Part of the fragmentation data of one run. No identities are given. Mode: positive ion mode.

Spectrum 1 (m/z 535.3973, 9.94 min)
99.077   128, 131.087   140, 139.072   134, 184.074   413, 185.127   122, 219.139   166, 225.163   142, 255.179   122,
283.188   288, 295.227   174, 312.808   122, 339.257   744, 340.261   134, 433.145   140, 466.382   265, 488.545   148,
491.265   125, 502.398   192, 521.420   230, 532.385   169, 533.392   407, 535.392   1000

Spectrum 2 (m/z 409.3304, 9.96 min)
86.099   156, 95.085   125, 98.986   143, 129.028   137, 129.056   143, 142.985   165, 151.146   193, 166.062   125,
184.074   1000, 225.058   140, 251.049   128, 262.046   118, 264.266   171, 307.241   140, 322.232   115, 347.224   128,
375.242   122, 377.290   122, 398.345   190, 407.197   112, 407.306   153, 409.334   760

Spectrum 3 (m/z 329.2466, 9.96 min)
85.049   104, 93.069   165, 99.105   128, 119.072   89, 121.101   120, 123.078   102, 147.081   123, 148.087   99,
159.121   102, 163.149   138, 187.112   117, 235.899   94, 239.234   94, 243.208   120, 253.904   89, 255.135   115,
269.176   89, 270.236   117, 271.251   128, 286.135   97, 303.067   97, 329.244   1000

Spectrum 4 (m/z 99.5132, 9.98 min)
83.997   144, 88.005   508, 88.035   72, 89.004   184, 96.994   128, 97.010   1000, 97.032   32, 97.980   112

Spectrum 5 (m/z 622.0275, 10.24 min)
125.992   79, 184.070   92, 189.005   60, 227.928   115, 229.922   82, 244.925   84, 287.944   70, 290.928   173,
311.951   75, 331.954   61, 350.949   59, 351.963   76, 393.972   64, 396.956   82, 455.991   76, 476.696   62,
477.985   93, 540.008   107, 549.428   73, 583.402   115, 619.498   75, 622.034   1000

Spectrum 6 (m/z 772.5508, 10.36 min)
86.097   23, 87.101   11, 125.000   62, 184.074   1000, 185.077   44, 186.083   20, 283.997   10, 494.329   12,
754.538   149, 755.539   102, 756.558   18, 769.596   11, 770.585   38, 772.560   35

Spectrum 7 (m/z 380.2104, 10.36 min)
97.040   140, 151.005   167, 154.966   159, 179.147   242, 183.056   170, 184.073   428, 185.014   239, 186.010   155,
187.002   167, 190.985   151, 205.012   148, 227.091   155, 283.108   178, 288.869   182, 299.263   242, 339.187   886,
340.711   148, 341.185   254, 349.249   151, 357.195   1000, 378.181   167, 378.279   151

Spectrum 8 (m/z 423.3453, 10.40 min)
85.104   24, 124.124   26, 154.024   22, 181.026   22, 184.067   32, 186.876   21, 189.033   28, 204.003   22,
209.047   21, 213.187   23, 231.033   26, 253.144   24, 253.224   21, 263.236   21, 328.165   21, 375.131   26,
384.206   25, 387.327   28, 399.183   24, 403.338   26, 421.371   25, 423.345   1000

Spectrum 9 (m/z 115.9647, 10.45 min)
92.947   94, 115.965   1000

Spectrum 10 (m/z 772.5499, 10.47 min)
86.096   29, 104.109   15, 125.000   107, 184.074   1000, 185.077   69, 752.525   42, 754.475   15, 754.540   170,
755.544   89, 756.552   47, 768.605   16, 769.598   20, 770.602   41, 772.559   26

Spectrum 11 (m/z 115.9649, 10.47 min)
92.948   48, 115.965   1000

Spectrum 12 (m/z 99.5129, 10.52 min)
78.999   128, 88.005   747, 89.002   299, 97.009   1000, 98.003   344

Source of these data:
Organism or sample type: Homo sapiens
Mass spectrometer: maXis 4G
Preparation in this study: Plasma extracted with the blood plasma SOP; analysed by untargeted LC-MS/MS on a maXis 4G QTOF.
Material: blood plasma
Clinical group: healthy
Dataset: Nobel twin study blood plasma
Keywords: blood, serum, twins, NAFLD, Cirrhosis
Repository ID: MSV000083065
